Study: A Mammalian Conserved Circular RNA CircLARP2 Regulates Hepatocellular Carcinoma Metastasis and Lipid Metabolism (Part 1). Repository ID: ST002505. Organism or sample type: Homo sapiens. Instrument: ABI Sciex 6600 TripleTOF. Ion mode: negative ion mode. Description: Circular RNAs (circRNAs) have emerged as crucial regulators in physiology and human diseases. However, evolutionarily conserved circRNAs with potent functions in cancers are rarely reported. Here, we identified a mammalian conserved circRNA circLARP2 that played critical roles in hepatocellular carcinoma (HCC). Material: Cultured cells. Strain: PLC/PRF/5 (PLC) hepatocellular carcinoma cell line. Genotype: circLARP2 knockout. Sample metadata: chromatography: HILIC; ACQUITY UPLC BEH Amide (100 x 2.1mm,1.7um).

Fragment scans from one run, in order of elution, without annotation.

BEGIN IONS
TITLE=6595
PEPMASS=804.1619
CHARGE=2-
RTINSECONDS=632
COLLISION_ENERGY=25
255.2337 423
281.2495 999
480.3099 54
744.5577 837
END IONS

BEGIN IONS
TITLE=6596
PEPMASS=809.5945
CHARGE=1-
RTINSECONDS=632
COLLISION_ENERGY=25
109.1113 88
198.9949 75
255.2336 268
256.2377 374
257.2389 415
258.2424 236
259.2447 93
281.2500 417
282.2523 999
283.2556 889
284.2589 533
285.2613 218
301.9007 238
306.2517 77
747.5657 161
748.5771 117
749.5764 615
END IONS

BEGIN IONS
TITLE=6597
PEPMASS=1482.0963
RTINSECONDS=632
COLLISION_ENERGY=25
86.9151 56
92.1208 44
259.2443 77
303.2336 999
303.2698 79
358.2433 56
394.1948 55
436.2842 178
497.8432 48
722.5134 493
982.3013 65
END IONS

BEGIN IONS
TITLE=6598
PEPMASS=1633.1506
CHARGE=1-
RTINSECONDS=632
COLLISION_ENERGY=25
112.9849 999
148.6055 35
208.4515 30
216.4665 39
255.2327 73
263.6919 29
281.2500 107
435.3548 36
744.5507 44
745.5622 39
1006.1337 35
END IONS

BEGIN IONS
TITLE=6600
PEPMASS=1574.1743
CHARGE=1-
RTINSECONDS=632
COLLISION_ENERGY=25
79.1780 144
94.3813 152
112.8993 150
136.6310 150
154.2875 160
172.9194 201
213.6953 404
255.2346 412
279.2341 529
281.2496 999
282.2537 176
301.9511 179
305.2505 409
306.2520 180
338.8569 142
340.9161 153
415.8425 172
744.5535 404
754.5731 431
END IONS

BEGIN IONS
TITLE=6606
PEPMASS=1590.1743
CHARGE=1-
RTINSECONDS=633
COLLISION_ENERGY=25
168.0428 21
253.2174 23
255.2337 170
281.2495 999
480.3115 21
506.3263 28
744.5580 361
770.5735 371
END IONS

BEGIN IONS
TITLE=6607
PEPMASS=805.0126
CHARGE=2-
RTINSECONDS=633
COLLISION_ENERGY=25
168.0426 24
255.2337 433
256.2370 52
281.2495 999
282.2529 123
480.3115 60
744.5576 663
745.5608 302
END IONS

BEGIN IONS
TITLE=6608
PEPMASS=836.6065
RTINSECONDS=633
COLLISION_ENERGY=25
255.2337 999
329.2512 33
520.3473 24
538.3528 32
776.5825 319
END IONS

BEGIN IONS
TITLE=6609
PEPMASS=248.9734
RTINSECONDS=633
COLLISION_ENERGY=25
106.7154 12
117.8735 11
137.9155 13
248.9740 999
END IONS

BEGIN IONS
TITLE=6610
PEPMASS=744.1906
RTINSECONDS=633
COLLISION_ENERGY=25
168.0428 28
255.2336 406
281.2495 999
480.3116 42
END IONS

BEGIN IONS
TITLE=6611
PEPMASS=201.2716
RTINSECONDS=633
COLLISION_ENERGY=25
78.3137 815
110.4473 999
119.5591 839
138.8338 880
150.2145 915
END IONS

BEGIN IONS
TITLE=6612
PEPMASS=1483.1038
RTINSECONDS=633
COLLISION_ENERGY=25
90.1197 67
105.9029 76
162.1604 77
241.9483 67
259.2448 104
285.0787 66
301.9594 89
303.2336 999
304.2358 337
355.9471 70
436.2872 85
582.0920 79
722.5194 330
723.5167 276
820.4294 92
1129.6716 91
1266.9375 88
END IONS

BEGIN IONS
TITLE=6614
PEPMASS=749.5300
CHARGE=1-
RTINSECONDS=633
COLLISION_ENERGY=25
78.9580 27
140.0109 59
196.0383 49
205.1962 30
241.2170 58
255.2331 48
258.2420 32
259.2431 80
260.2478 72
282.2526 71
283.2574 67
284.2589 40
285.2596 58
286.2634 47
303.2339 999
304.2375 872
329.2499 667
330.2535 606
418.2744 33
419.2776 46
436.2852 77
437.2873 81
444.2917 41
445.2921 30
462.3013 127
463.3042 138
689.5455 47
749.5364 593
END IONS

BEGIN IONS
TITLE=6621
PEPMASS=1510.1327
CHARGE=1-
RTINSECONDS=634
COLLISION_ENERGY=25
134.0940 90
166.8595 76
204.4710 83
241.2180 512
255.2337 504
281.2492 999
285.2618 99
303.2337 686
304.2368 241
305.2455 91
329.2495 920
438.3016 122
690.5468 728
744.5617 559
748.5340 103
749.5350 287
750.5484 779
1253.3833 99
END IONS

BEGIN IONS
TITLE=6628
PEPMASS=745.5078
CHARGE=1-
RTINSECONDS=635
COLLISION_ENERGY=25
168.0427 44
224.0697 25
253.2180 31
254.2214 21
255.2337 429
256.2371 253
281.2495 999
282.2528 748
480.3124 31
481.3151 41
END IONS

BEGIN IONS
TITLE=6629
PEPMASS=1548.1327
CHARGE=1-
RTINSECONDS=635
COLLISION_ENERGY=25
78.9581 277
100.8880 38
125.0913 39
152.9951 506
169.7000 39
182.2170 37
215.9621 42
253.2186 91
255.2340 128
273.6281 41
279.2341 233
281.2496 749
283.2655 896
307.0585 45
327.2323 72
365.9443 57
417.2440 169
419.2585 634
420.2642 52
420.8462 46
437.2677 237
701.5151 999
702.5238 76
728.5615 204
744.5587 228
788.5479 693
END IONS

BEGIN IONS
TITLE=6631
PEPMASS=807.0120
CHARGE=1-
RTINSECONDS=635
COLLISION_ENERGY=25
168.0425 50
224.0682 20
253.2177 26
254.2214 21
255.2336 426
256.2371 390
257.2399 136
281.2134 28
281.2495 886
282.2529 999
283.2558 406
301.9049 31
480.3124 25
481.3150 46
482.3180 39
744.5676 25
745.5601 44
746.5651 500
747.5640 121
END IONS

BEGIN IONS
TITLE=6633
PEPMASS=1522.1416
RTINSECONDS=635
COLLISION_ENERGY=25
84.9575 197
100.8737 194
102.6799 192
111.1466 185
116.7467 205
161.0168 217
191.6165 257
227.9407 217
253.2171 999
255.2316 324
281.2490 891
283.2431 386
301.9625 242
327.2344 786
328.2365 597
424.6057 252
450.3059 311
451.3056 211
702.5432 677
744.5665 985
760.5283 309
761.5352 583
762.5414 687
823.6187 220
875.2681 225
1073.1001 243
END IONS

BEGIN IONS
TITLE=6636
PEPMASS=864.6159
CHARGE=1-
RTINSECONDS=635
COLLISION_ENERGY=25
78.9580 95
152.9954 93
238.7640 25
241.0124 49
283.2657 259
284.2678 31
285.2605 44
301.9461 57
311.2753 140
329.2490 187
355.2161 52
355.2657 999
357.2790 61
419.2585 119
437.2652 31
448.3226 51
466.3335 183
492.3494 37
518.9152 28
777.5457 110
804.5950 549
834.7921 29
END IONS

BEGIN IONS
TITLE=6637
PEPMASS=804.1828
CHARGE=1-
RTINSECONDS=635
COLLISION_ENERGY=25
168.0427 23
253.2178 32
255.2337 374
281.2495 999
480.3108 52
744.5576 401
END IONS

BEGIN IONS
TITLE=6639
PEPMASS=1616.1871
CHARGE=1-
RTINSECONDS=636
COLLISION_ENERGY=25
253.2185 22
281.2494 999
506.3266 43
770.5731 559
830.5945 26
END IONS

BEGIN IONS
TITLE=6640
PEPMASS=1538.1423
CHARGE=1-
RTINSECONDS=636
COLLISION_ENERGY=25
77.1190 57
87.9902 58
90.8657 74
143.8343 66
226.3862 72
241.2161 110
255.2333 999
281.2498 883
282.2526 123
283.2628 79
301.9517 95
303.2338 129
329.2488 154
420.1436 92
717.5728 130
718.5464 488
744.5571 433
745.5703 142
778.5574 141
832.7698 86
1169.6261 62
1357.8368 98
END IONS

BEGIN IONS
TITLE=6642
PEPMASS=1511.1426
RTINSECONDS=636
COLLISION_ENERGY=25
77.9963 103
94.6861 100
241.2172 391
255.2329 371
279.2346 155
281.2497 618
282.2510 156
301.8972 179
303.2332 744
304.2384 175
329.2497 999
330.2540 263
373.9495 122
378.2519 104
420.2903 111
438.2993 145
464.3091 99
589.8392 118
690.5441 305
691.5497 288
725.5343 164
744.5566 299
745.5669 258
750.5436 547
751.5530 472
1424.0864 114
END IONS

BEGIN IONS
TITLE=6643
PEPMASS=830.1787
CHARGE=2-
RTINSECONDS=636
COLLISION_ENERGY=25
281.2495 999
506.3268 56
770.5733 665
END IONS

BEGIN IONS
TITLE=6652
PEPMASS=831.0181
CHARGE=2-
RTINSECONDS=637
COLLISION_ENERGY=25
281.2495 999
282.2529 106
506.3274 48
770.5732 461
771.5771 149
END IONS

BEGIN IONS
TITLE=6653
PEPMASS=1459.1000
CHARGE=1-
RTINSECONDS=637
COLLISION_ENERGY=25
253.2177 316
254.2211 73
279.2339 999
280.2371 295
281.2471 38
436.2831 79
672.4979 39
698.5167 300
699.5192 313
END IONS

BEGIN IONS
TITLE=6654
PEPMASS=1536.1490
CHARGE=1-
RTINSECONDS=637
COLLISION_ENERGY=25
105.3699 42
149.7995 54
152.9946 71
241.2167 216
253.2189 80
255.2339 297
281.2148 54
281.2494 999
282.2531 152
283.2651 164
303.2341 167
329.2491 528
330.2535 90
355.1635 47
419.2667 56
435.7607 60
690.5437 127
715.5774 153
716.5712 362
744.5590 298
745.5609 65
750.5475 266
770.5709 214
775.5551 250
776.5560 310
1087.6746 54
END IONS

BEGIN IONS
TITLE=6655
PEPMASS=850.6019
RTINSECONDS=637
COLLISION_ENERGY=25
168.0431 30
170.8705 28
183.9747 27
224.0693 34
253.2186 49
255.2337 402
281.2496 999
303.2338 77
329.2501 272
333.8308 29
478.3324 58
480.3110 42
491.5463 29
744.5598 609
790.5856 175
END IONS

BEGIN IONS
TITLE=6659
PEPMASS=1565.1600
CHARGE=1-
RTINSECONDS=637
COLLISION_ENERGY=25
168.0428 25
253.2177 46
255.2337 370
256.2369 95
281.2495 999
282.2527 263
480.3118 43
744.5579 559
745.5610 532
804.5773 27
805.5878 28
END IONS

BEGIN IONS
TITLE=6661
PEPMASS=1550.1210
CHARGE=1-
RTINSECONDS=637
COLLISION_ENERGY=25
78.9581 82
140.0116 59
152.9957 66
196.0382 41
229.1960 70
281.2501 72
282.2523 22
283.2382 131
283.2702 652
284.2691 51
327.2341 999
419.2569 66
420.2617 41
437.2680 31
462.2988 24
480.3116 162
701.5143 48
702.5225 82
703.5253 43
788.5508 40
789.5469 45
790.5424 895
END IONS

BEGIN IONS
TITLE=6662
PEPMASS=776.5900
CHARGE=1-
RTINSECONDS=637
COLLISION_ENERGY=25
78.9581 36
152.9955 130
168.0423 41
171.0059 37
227.2018 25
241.2178 652
253.2178 193
255.2338 771
267.2337 336
281.2496 999
282.2531 648
283.2653 295
284.2686 218
329.2500 223
330.2539 22
419.2563 30
420.2604 28
466.3321 31
478.3320 39
492.3477 46
494.2951 21
511.3042 32
512.3093 27
716.5652 841
END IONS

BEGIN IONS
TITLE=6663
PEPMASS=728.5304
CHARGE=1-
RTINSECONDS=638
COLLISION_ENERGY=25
140.0117 47
152.9960 22
196.0385 25
253.2184 238
255.2338 53
267.2338 580
269.2496 208
279.2339 999
280.2379 23
281.2496 557
282.2531 30
293.2498 64
295.2657 41
309.2819 26
728.5323 284
END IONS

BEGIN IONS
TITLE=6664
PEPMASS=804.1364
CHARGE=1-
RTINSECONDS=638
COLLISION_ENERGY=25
253.2177 48
255.2336 350
281.2494 999
480.3121 47
744.5575 345
END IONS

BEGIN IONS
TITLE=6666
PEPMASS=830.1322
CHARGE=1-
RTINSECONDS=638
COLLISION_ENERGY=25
281.2496 999
506.3286 38
770.5737 235
END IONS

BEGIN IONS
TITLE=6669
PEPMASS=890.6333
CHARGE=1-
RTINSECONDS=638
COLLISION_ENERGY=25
78.9581 183
96.9689 43
152.9953 325
223.0019 242
224.0043 39
241.0124 999
242.0158 143
259.0235 94
281.2500 48
283.2650 697
283.2983 43
284.2682 422
297.0396 152
298.0437 39
307.2653 710
308.2685 500
315.0482 45
335.2973 46
355.2658 368
419.2582 308
420.2619 246
444.2607 43
492.3487 55
581.3112 179
582.3160 261
600.3251 42
606.3110 55
830.6127 159
END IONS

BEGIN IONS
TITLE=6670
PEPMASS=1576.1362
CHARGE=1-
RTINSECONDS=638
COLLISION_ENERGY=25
78.9582 86
140.0112 66
152.9958 52
196.0376 44
229.1962 57
281.2497 80
282.2531 31
283.2377 149
283.2703 682
284.2698 52
327.2342 999
417.2424 22
419.2581 60
420.2614 32
437.2699 24
462.3002 32
480.3123 167
701.5153 53
702.5215 75
703.5263 38
788.5388 33
789.5551 45
790.5426 890
791.5421 30
END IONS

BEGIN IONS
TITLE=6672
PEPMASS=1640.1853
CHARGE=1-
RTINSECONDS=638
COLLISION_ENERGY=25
89.9210 29
93.1330 29
112.4938 32
122.3663 36
125.3330 34
154.3159 31
160.8170 30
210.0833 33
255.2342 100
259.2442 41
281.2497 999
283.2648 257
303.2337 584
329.2502 125
483.7595 35
508.3429 53
744.5562 106
770.5726 445
794.5739 408
820.5848 152
1610.0450 45
END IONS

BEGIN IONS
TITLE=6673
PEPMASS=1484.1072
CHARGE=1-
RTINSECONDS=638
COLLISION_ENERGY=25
78.9584 20
107.1212 21
253.2179 161
279.2337 999
281.2490 51
290.0898 31
301.9528 50
303.2351 43
418.2734 37
419.9941 22
436.2836 43
462.3026 24
698.5169 369
724.5280 59
END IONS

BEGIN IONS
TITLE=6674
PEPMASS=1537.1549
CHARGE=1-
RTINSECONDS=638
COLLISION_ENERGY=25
77.9978 83
82.5790 80
152.2950 94
168.4435 88
241.2177 272
255.2335 267
256.2372 153
267.2343 130
281.2497 999
282.2536 288
283.2618 93
301.9490 291
303.2339 261
329.2520 461
330.2513 168
632.2023 81
716.5659 175
717.5668 127
744.5562 211
745.5574 161
750.5528 204
751.5484 255
767.8132 95
771.5785 143
776.5580 192
777.5630 138
860.4051 84
1184.2015 95
END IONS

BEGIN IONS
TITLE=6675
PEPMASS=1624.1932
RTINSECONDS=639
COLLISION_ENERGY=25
121.3069 78
255.2334 660
281.2493 999
283.2641 136
305.2486 107
329.2481 106
770.5685 401
778.5923 692
1026.5872 105
END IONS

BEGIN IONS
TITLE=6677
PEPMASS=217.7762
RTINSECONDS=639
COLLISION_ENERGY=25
118.1359 999
190.6427 870
200.6643 969
END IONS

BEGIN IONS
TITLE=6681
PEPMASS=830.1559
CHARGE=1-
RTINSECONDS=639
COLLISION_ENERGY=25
281.2495 999
506.3264 36
770.5738 252
END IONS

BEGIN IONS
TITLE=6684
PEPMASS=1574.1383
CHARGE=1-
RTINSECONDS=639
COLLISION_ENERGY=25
78.9582 253
96.9688 24
152.9955 371
255.2333 30
279.2329 38
281.2496 513
283.2653 885
305.2496 67
327.2379 21
417.2431 138
419.2585 691
435.2528 22
437.2678 227
701.5156 999
702.5161 25
727.5308 28
728.5562 22
744.5587 59
754.5808 60
770.5767 21
788.5480 724
789.5557 31
END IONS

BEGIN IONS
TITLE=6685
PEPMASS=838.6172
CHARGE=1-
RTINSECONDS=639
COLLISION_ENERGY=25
255.2337 999
283.2650 20
285.2606 23
305.2497 189
329.2499 137
331.2653 260
464.3162 21
466.3327 23
522.3577 22
540.3698 45
778.5924 565
END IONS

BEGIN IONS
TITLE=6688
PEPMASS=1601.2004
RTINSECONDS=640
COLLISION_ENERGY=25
78.9580 65
85.0552 52
97.1962 48
152.9960 86
281.2496 999
282.2538 239
283.2690 57
301.8843 76
301.9004 92
305.2510 473
306.2539 177
309.2802 94
327.2336 113
365.8834 54
523.2291 58
728.5325 57
754.5782 245
755.5811 238
770.5690 317
771.5770 300
791.5483 88
929.3052 65
1383.7323 58
1571.5128 63
END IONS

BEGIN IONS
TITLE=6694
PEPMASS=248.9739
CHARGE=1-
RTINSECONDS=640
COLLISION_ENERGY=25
248.9739 999
END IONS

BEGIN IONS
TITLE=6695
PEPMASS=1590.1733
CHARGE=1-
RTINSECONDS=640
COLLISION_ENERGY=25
253.2175 31
255.2336 153
281.2495 999
480.3135 21
506.3289 28
744.5576 323
770.5735 340
END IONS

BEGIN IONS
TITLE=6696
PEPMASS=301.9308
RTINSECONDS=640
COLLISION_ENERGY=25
89.0214 875
106.1817 999
229.3301 892
265.7827 826
END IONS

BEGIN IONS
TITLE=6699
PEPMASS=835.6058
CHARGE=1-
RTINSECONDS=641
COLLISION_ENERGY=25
111.0268 105
236.0423 106
281.2508 520
282.2527 976
283.2549 999
284.2580 605
285.2607 213
294.6996 135
773.5855 125
775.5782 477
END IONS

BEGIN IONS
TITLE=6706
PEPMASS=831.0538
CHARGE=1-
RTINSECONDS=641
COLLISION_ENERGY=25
168.0432 21
281.2494 999
282.2526 168
506.3259 31
770.5733 151
771.5763 94
END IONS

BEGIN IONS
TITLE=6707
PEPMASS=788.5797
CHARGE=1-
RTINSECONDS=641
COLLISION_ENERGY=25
78.9581 231
96.9689 35
152.9954 486
279.2332 60
281.2495 393
283.2651 999
417.2429 141
419.2581 639
435.2530 23
437.2686 256
701.5157 655
728.5611 30
END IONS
